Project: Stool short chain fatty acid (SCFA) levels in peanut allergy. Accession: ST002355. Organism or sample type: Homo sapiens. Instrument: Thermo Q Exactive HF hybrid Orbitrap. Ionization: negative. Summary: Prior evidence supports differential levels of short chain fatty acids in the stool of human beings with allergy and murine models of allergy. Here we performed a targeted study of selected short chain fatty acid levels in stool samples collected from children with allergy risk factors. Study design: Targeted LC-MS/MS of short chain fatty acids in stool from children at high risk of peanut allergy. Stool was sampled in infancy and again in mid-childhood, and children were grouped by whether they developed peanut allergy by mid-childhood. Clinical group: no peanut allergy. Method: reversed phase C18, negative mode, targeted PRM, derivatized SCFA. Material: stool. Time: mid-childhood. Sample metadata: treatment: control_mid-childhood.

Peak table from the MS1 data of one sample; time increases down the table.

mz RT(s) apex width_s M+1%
191.931 394 1.7e4 2 -
208.934 395 2.6e4 9 -
186.929 395 2.2e4 13 -
163.026 395 3.0e4 3 -
343.127 395 2.3e4 4 -
208.931 396 1.7e4 2 -
277.094 396 3.3e4 17 -
249.063 396 3.1e4 17 -
249.074 396 2.9e4 9 -
307.106 396 2.8e4 6 -
300.110 396 2.4e4 2 -
322.116 396 2.3e4 4 -
233.087 396 2.3e4 7 -
182.093 396 2.1e4 5 -
310.116 396 2.0e4 2 -
354.132 397 2.6e4 2 -
281.089 397 2.5e4 4 -
333.132 397 2.3e4 4 -
231.063 397 2.2e4 2 -
160.014 397 2.1e4 3 -
215.078 397 2.1e4 5 -
174.030 397 4.6e4 13 -
308.100 397 2.9e4 35 -
337.117 397 2.8e4 11 -
290.101 397 2.8e4 16 -
255.074 397 2.7e4 9 -
184.051 397 2.7e4 9 -
225.078 397 2.7e4 5 -
178.025 397 2.7e4 11 -
211.047 397 2.6e4 23 -
254.069 397 2.4e4 3 -
226.110 397 2.3e4 3 -
174.051 397 2.2e4 3 -
256.120 397 2.0e4 2 -
205.966 397 2.4e4 12 -
168.989 398 2.1e4 2 -
182.896 398 2.0e4 5 -
195.977 398 2.7e4 33 -
243.074 398 2.1e4 7 -
197.058 399 2.7e4 11 -
273.074 399 2.4e4 6 -
272.127 399 2.2e4 2 -
237.930 399 1.7e4 2 -
369.143 400 2.7e4 2 -
346.127 400 2.5e4 4 -
210.063 400 2.4e4 7 -
217.109 400 2.1e4 2 -
232.120 400 2.1e4 4 -
249.089 400 2.0e4 1 -
251.115 400 2.9e4 5 -
353.148 400 2.4e4 2 -
317.137 400 2.0e4 4 -
226.050 400 1.9e4 2 -
326.903 400 2.7e4 13 -
209.833 400 2.6e4 6 -
294.953 400 2.4e4 7 -
265.066 400 1.8e4 3 -
353.896 401 1.7e4 3 -
225.078 401 2.7e4 8 -
208.933 401 2.4e4 2 -
249.074 401 2.3e4 3 -
236.926 401 2.1e4 12 -
205.867 401 2.0e4 3 -
199.047 402 1.6e4 2 -
191.946 402 2.1e4 3 -
215.868 402 1.8e4 3 -
168.989 402 1.8e4 2 -
365.884 402 2.3e4 10 -
156.975 402 2.1e4 5 -
304.914 402 2.3e4 3 -
175.027 402 1.7e4 2 -
187.073 403 4.2e4 38 -
241.050 403 2.8e4 17 -
251.115 403 2.7e4 2 -
250.085 403 2.5e4 2 -
195.067 404 3.2e4 23 -
310.116 404 2.5e4 5 -
322.106 404 2.3e4 2 -
263.104 404 2.3e4 11 -
294.085 404 2.2e4 3 -
184.051 404 3.4e4 15 -
332.112 404 3.2e4 23 -
326.101 404 2.6e4 6 -
279.121 404 2.3e4 2 -
236.926 404 2.3e4 5 -
235.074 405 2.7e4 3 -
259.084 405 2.7e4 6 -
346.127 405 2.7e4 2 -
206.093 405 2.6e4 10 -
227.057 405 2.5e4 5 -
327.121 405 2.4e4 9 -
281.089 405 2.4e4 5 -
187.081 405 2.6e4 23 -
249.110 405 3.4e4 23 -
150.030 405 2.8e4 6 -
300.110 405 2.5e4 2 -
249.074 405 2.4e4 2 -
255.074 405 2.4e4 2 -
210.063 405 2.4e4 5 -
163.025 405 3.1e4 9 -
343.127 405 2.7e4 7 -
215.077 405 2.4e4 3 -
196.083 405 2.3e4 3 -
271.131 405 2.2e4 7 -
208.933 406 2.2e4 4 -
335.111 406 2.1e4 3 -
279.121 406 1.8e4 1 -
215.034 406 2.8e4 2 -
367.127 406 2.0e4 1 -
303.085 406 1.9e4 2 -
206.972 407 3.2e4 25 -
277.009 407 2.4e4 17 -
259.001 407 2.3e4 19 -
304.914 407 2.2e4 5 -
182.921 407 1.9e4 2 -
232.932 407 2.1e4 4 -
231.063 407 2.1e4 2 -
175.027 407 2.0e4 3 -
197.058 407 3.1e4 3 -
492.181 407 3.0e4 14 -
326.904 407 2.6e4 2 -
317.137 407 2.1e4 2 -
205.937 407 4.0e4 6 -
199.804 407 3.9e4 3 -
208.934 408 2.8e4 2 -
174.886 408 2.1e4 3 -
186.044 408 2.0e4 1 -
267.074 408 2.0e4 2 -
292.095 409 2.5e4 3 -
367.128 409 2.2e4 3 -
311.101 410 2.3e4 3 -
227.057 410 2.3e4 2 -
225.078 410 2.5e4 4 -
174.050 410 2.4e4 2 -
237.930 410 2.0e4 3 -
277.094 410 3.3e4 4 -
358.127 410 3.1e4 4 -
175.051 410 2.8e4 3 -
178.025 410 2.7e4 4 -
278.126 410 2.6e4 7 -
281.089 410 2.3e4 3 -
197.923 410 2.7e4 13 -
198.936 410 2.4e4 9 -
322.106 411 2.9e4 5 -
259.084 411 2.7e4 8 -
322.116 411 2.7e4 4 -
193.036 411 2.5e4 3 -
200.023 411 2.4e4 3 -
206.093 411 2.2e4 5 -
225.055 411 2.2e4 6 -
163.025 411 3.6e4 8 -
199.083 411 3.5e4 24 -
355.128 411 3.3e4 6 -
236.115 411 3.2e4 27 -
318.132 411 3.1e4 8 -
255.074 411 2.9e4 5 -
335.138 411 2.8e4 5 -
187.039 411 2.8e4 14 -
231.063 411 2.7e4 3 -
279.085 411 2.7e4 5 -
241.073 411 2.6e4 5 -
311.126 411 2.6e4 3 -
210.063 412 2.5e4 3 -
309.111 412 2.0e4 3 -
304.914 412 1.9e4 4 -
208.934 413 2.3e4 5 -
235.944 413 2.3e4 5 -
199.804 413 3.1e4 6 -
197.923 413 2.4e4 3 -
249.074 413 2.5e4 11 -
183.077 414 2.0e4 3 -
338.137 414 2.7e4 3 -
251.090 414 3.4e4 15 -
278.116 414 2.6e4 8 -
193.061 414 2.5e4 2 -
279.121 414 2.2e4 2 -
322.116 415 3.0e4 4 -
232.120 415 2.9e4 6 -
216.078 415 2.7e4 5 -
235.074 415 2.6e4 3 -
292.096 415 2.4e4 2 -
202.109 415 2.2e4 2 -
206.972 415 2.9e4 5 -
177.066 415 2.6e4 3 -
251.995 415 2.5e4 4 -
170.943 415 2.1e4 14 -
231.063 416 2.8e4 2 -
326.904 416 2.1e4 4 -
174.025 416 2.6e4 15 -
215.078 416 2.6e4 2 -
212.979 416 2.4e4 2 -
152.925 416 2.4e4 8 -
156.031 416 2.3e4 3 -
316.948 416 2.6e4 5 -
205.109 416 2.2e4 3 -
365.884 416 2.0e4 3 -
259.001 417 2.4e4 5 -
233.087 417 2.5e4 5 -
195.060 417 2.3e4 2 -
352.854 418 2.3e4 2 -
306.121 418 3.7e4 29 -
346.127 418 3.5e4 10 -
308.100 418 3.5e4 13 -
218.057 418 3.2e4 9 -
173.065 418 3.0e4 17 -
322.106 418 3.0e4 8 -
185.067 418 2.9e4 5 -
343.127 418 2.9e4 12 -
170.072 418 2.7e4 5 -
336.122 418 2.7e4 13 -
183.040 418 2.6e4 5 -
281.089 418 2.6e4 3 -
320.112 418 2.5e4 2 -
353.148 418 2.5e4 4 -
333.122 418 2.3e4 3 -
193.061 418 2.2e4 3 -
304.117 419 3.4e4 20 -
367.127 419 3.2e4 3 -
228.099 419 2.8e4 32 -
228.052 419 4.1e4 15 -
323.138 419 3.7e4 7 -
161.056 419 3.5e4 59 -
227.057 419 3.4e4 7 -
306.111 419 3.2e4 15 -
271.131 419 2.9e4 9 -
332.112 419 2.9e4 9 -
358.127 419 2.8e4 5 -
335.111 419 2.4e4 2 -
202.109 419 2.4e4 5 -
167.065 419 3.8e4 13 -
172.072 419 3.7e4 18 -
225.078 419 3.7e4 7 -
279.085 419 3.6e4 8 -
283.132 419 3.6e4 10 -
182.093 419 3.5e4 12 -
245.104 419 3.5e4 16 -
290.126 419 3.4e4 14 -
236.115 419 3.4e4 5 -
199.039 419 3.3e4 28 -
210.063 419 3.3e4 9 -
240.074 419 3.0e4 8 -
259.084 419 2.9e4 5 -
232.120 419 2.9e4 4 -
321.132 419 2.9e4 4 -
212.983 419 2.8e4 44 -
311.126 419 2.8e4 6 -
183.077 419 2.8e4 6 -
354.132 419 2.7e4 3 -
307.106 419 2.7e4 3 -
215.034 419 2.7e4 13 -
333.132 419 2.6e4 4 -
303.085 419 2.3e4 3 -
186.044 419 2.2e4 4 -
184.051 420 3.1e4 9 -
208.934 420 2.3e4 3 -
151.014 421 2.5e4 2 -
243.065 421 1.9e4 1 -
178.977 421 4.4e4 178 -
208.934 422 2.6e4 4 -
212.979 422 2.3e4 4 -
194.076 422 3.7e4 29 -
225.055 422 3.4e4 5 -
335.138 422 3.3e4 7 -
284.115 422 2.9e4 4 -
254.068 422 2.9e4 8 -
215.077 422 2.9e4 4 -
235.074 422 2.7e4 7 -
241.073 422 2.7e4 4 -
238.058 422 2.7e4 9 -
180.957 422 2.4e4 5 -
178.025 423 3.0e4 10 -
294.953 423 3.0e4 4 -
302.116 423 2.7e4 3 -
195.977 424 3.9e4 15 -
259.001 424 2.4e4 4 -
311.081 424 5.1e4 4 -
199.804 424 4.9e4 3 -
315.030 424 4.5e4 6 -
236.929 424 4.4e4 15 -
297.137 424 4.2e4 6 -
227.894 424 4.0e4 22 -
320.024 424 3.3e4 3 -
232.932 424 3.1e4 4 -
179.936 424 2.9e4 6 -
206.972 424 2.8e4 5 -
316.948 424 2.8e4 4 -
259.110 424 3.9e4 6 -
282.100 425 5.5e4 8 -
322.117 425 4.5e4 4 -
254.079 425 4.1e4 30 -
354.132 425 3.9e4 5 -
311.072 425 3.7e4 5 -
254.116 425 3.6e4 22 -
290.101 425 3.6e4 13 -
278.126 425 3.5e4 14 -
200.023 425 3.3e4 7 -
336.133 425 2.9e4 3 -
226.110 425 4.1e4 14 -
309.111 425 4.0e4 6 -
244.985 425 3.0e4 2 -
216.111 425 2.4e4 5 -
206.093 425 3.4e4 13 -
296.100 425 3.1e4 7 -
175.051 425 3.1e4 4 -
199.039 425 3.1e4 5 -
235.074 425 2.8e4 4 -
150.030 426 4.6e4 32 -
322.106 426 4.2e4 8 -
163.025 426 4.2e4 10 -
178.025 426 4.1e4 3 -
228.099 426 3.7e4 3 -
227.057 426 3.7e4 5 -
310.116 426 3.7e4 2 -
282.084 426 3.6e4 4 -
241.073 426 3.6e4 3 -
257.089 426 3.6e4 2 -
170.035 426 3.4e4 3 -
326.101 426 3.3e4 19 -
219.063 426 3.3e4 3 -
231.063 426 3.2e4 14 -
344.111 426 3.2e4 12 -
333.122 426 3.0e4 3 -
311.101 426 3.0e4 7 -
329.101 426 2.9e4 2 -
159.055 426 2.9e4 3 -
345.132 426 2.8e4 4 -
205.092 426 2.7e4 6 -
195.060 426 2.7e4 4 -
276.074 426 3.5e4 19 -
357.143 426 3.2e4 2 -
154.918 426 2.9e4 12 -
152.925 426 2.5e4 5 -
259.084 427 2.9e4 3 -
249.074 427 2.8e4 5 -
217.109 427 2.7e4 6 -
208.933 427 2.4e4 4 -
255.110 427 3.9e4 3 -
196.083 427 3.9e4 2 -
369.143 427 3.9e4 12 -
279.085 427 3.7e4 5 -
273.074 427 3.5e4 19 -
267.074 427 3.2e4 3 -
170.072 427 3.2e4 3 -
272.127 427 2.7e4 3 -
207.065 427 3.2e4 3 -
188.933 427 3.0e4 5 -
246.046 428 3.8e4 5 -
336.122 428 3.3e4 13 -
311.126 428 3.3e4 3 -
226.918 428 3.4e4 16 -
180.957 428 2.8e4 5 -
163.025 428 3.9e4 7 -
218.057 428 3.1e4 2 -
187.039 428 2.6e4 2 -
167.020 428 2.5e4 5 -
238.932 428 2.3e4 3 -
213.160 429 4.6e4 3 -
244.985 429 3.6e4 19 -
335.138 429 3.3e4 6 -
271.132 429 2.5e4 3 -
236.929 429 4.2e4 13 -
206.972 429 2.4e4 2 -
310.116 429 3.8e4 3 -
354.132 429 3.5e4 5 -
251.090 429 3.1e4 9 -
316.948 429 3.0e4 8 -
228.062 429 2.6e4 2 -
253.121 429 2.6e4 2 -
358.127 430 3.8e4 16 -
283.131 430 2.6e4 3 -
318.132 430 2.5e4 2 -
174.050 430 2.8e4 4 -
259.001 430 2.6e4 6 -
199.804 431 2.5e4 2 -
371.901 431 2.5e4 5 -
199.039 431 2.9e4 5 -
186.044 431 2.5e4 8 -
240.911 431 3.6e4 11 -
179.936 431 2.5e4 4 -
198.936 431 2.4e4 1 -
336.133 432 2.3e4 3 -
291.085 432 3.6e4 10 -
241.073 432 3.2e4 7 -
255.110 432 2.7e4 4 -
178.025 432 2.6e4 6 -
272.127 432 2.6e4 5 -
174.050 432 2.5e4 3 -
372.143 432 2.1e4 3 -
230.078 433 3.3e4 22 -
249.063 433 2.8e4 5 -
197.058 433 4.2e4 18 -
217.109 433 3.1e4 3 -
189.931 433 3.0e4 8 -
183.077 433 2.7e4 4 -
180.088 433 2.6e4 2 -
291.111 433 2.3e4 5 -
187.039 433 2.2e4 2 -
183.040 433 2.4e4 4 -
290.101 434 3.3e4 8 -
235.074 434 2.9e4 3 -
